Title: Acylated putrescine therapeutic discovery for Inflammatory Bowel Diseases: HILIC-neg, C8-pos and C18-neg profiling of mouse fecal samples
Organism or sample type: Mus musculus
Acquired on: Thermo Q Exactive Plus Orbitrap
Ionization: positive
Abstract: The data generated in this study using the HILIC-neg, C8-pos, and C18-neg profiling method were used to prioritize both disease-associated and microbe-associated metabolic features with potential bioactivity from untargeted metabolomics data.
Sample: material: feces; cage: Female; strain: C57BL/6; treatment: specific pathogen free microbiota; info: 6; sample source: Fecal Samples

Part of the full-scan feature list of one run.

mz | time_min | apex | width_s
613.480 | 8.74 | 4.5e6 | 5
608.525 | 8.76 | 3.5e6 | 6
552.432 | 8.76 | 2.1e6 | 4
583.451 | 8.77 | 2.5e6 | 4
693.563 | 8.80 | 2.3e7 | 5
688.608 | 8.80 | 4.8e6 | 5
313.273 | 8.80 | 2.4e6 | 6
760.584 | 8.83 | 2.0e7 | 5
766.574 | 8.83 | 4.8e6 | 4
634.540 | 8.87 | 6.9e7 | 4
648.555 | 8.87 | 8.5e6 | 4
617.513 | 8.87 | 2.2e6 | 4
639.495 | 8.87 | 4.2e7 | 5
768.577 | 8.87 | 9.7e6 | 3
655.469 | 8.87 | 3.3e6 | 5
584.525 | 8.90 | 2.3e6 | 4
579.441 | 8.90 | 2.1e6 | 5
589.480 | 8.91 | 1.9e6 | 4
610.184 | 8.94 | 3.8e6 | 4
577.480 | 8.95 | 2.1e6 | 4
719.579 | 8.95 | 2.4e6 | 6
540.535 | 8.98 | 1.9e6 | 4
786.600 | 8.98 | 1.5e7 | 4
360.323 | 8.98 | 2.0e6 | 8
810.600 | 9.00 | 7.6e6 | 4
610.540 | 9.05 | 3.9e7 | 3
615.495 | 9.05 | 3.2e7 | 5
624.556 | 9.05 | 6.2e6 | 4
631.469 | 9.05 | 2.6e6 | 5
615.439 | 9.11 | 1.9e6 | 4
593.456 | 9.12 | 4.2e6 | 4
744.590 | 9.12 | 2.3e6 | 4
763.569 | 9.13 | 3.8e6 | 4
702.543 | 9.13 | 2.0e6 | 4
548.504 | 9.13 | 1.2e7 | 4
562.519 | 9.13 | 2.4e6 | 3
840.653 | 9.14 | 2.1e6 | 4
812.616 | 9.14 | 3.5e6 | 4
818.671 | 9.14 | 2.5e6 | 4
758.613 | 9.14 | 1.9e6 | 5
642.514 | 9.16 | 1.2e7 | 5
657.485 | 9.16 | 2.2e6 | 5
650.571 | 9.16 | 4.8e6 | 4
636.556 | 9.18 | 4.5e7 | 4
641.511 | 9.18 | 2.7e7 | 5
651.575 | 9.18 | 2.1e6 | 4
663.453 | 9.18 | 5.2e7 | 3
680.480 | 9.18 | 2.8e7 | 3
694.495 | 9.18 | 9.8e6 | 4
685.435 | 9.18 | 4.2e6 | 5
551.503 | 9.18 | 4.1e6 | 4
721.506 | 9.18 | 4.1e6 | 4
586.540 | 9.21 | 6.7e6 | 5
591.496 | 9.21 | 5.2e6 | 6
721.595 | 9.23 | 2.9e6 | 5
693.564 | 9.26 | 1.9e6 | 5
788.617 | 9.27 | 4.9e6 | 4
612.556 | 9.34 | 1.9e7 | 3
617.512 | 9.34 | 1.5e7 | 4
626.572 | 9.34 | 3.0e6 | 4
580.546 | 9.37 | 3.1e6 | 3
638.572 | 9.46 | 1.6e7 | 4
644.530 | 9.46 | 7.1e6 | 5
652.587 | 9.47 | 2.3e6 | 4
643.527 | 9.47 | 1.8e7 | 5
684.203 | 9.53 | 4.8e6 | 3
868.685 | 9.56 | 3.1e6 | 4
846.703 | 9.56 | 2.6e6 | 5
619.527 | 9.59 | 1.5e7 | 6
579.534 | 9.59 | 8.4e6 | 4
628.587 | 9.59 | 2.9e6 | 5
614.572 | 9.61 | 1.1e7 | 5
620.530 | 9.61 | 6.0e6 | 6
313.273 | 9.64 | 1.9e6 | 5
601.517 | 9.66 | 2.7e6 | 4
706.632 | 9.73 | 2.2e6 | 4
684.650 | 9.74 | 2.5e6 | 4
645.543 | 9.76 | 3.3e6 | 4
640.588 | 9.76 | 2.5e6 | 4
951.265 | 9.76 | 4.8e6 | 4
951.934 | 9.76 | 2.6e6 | 4
951.600 | 9.77 | 4.0e6 | 4
950.931 | 9.78 | 2.7e6 | 4
626.591 | 9.80 | 3.3e6 | 4
690.637 | 9.91 | 2.0e6 | 4
668.655 | 9.92 | 2.5e6 | 4
508.509 | 9.94 | 8.0e6 | 4
513.464 | 9.94 | 3.4e6 | 4
647.459 | 9.97 | 1.2e7 | 4
546.525 | 9.97 | 2.2e6 | 6
647.558 | 10.00 | 9.1e6 | 6
642.603 | 10.00 | 6.7e6 | 6
607.566 | 10.00 | 4.2e6 | 4
758.221 | 10.11 | 3.3e6 | 3
522.525 | 10.16 | 3.6e6 | 4
832.703 | 10.21 | 1.9e6 | 3
837.658 | 10.22 | 2.6e6 | 4
567.456 | 10.23 | 2.0e6 | 4
510.525 | 10.24 | 2.2e6 | 4
548.540 | 10.27 | 9.3e6 | 5
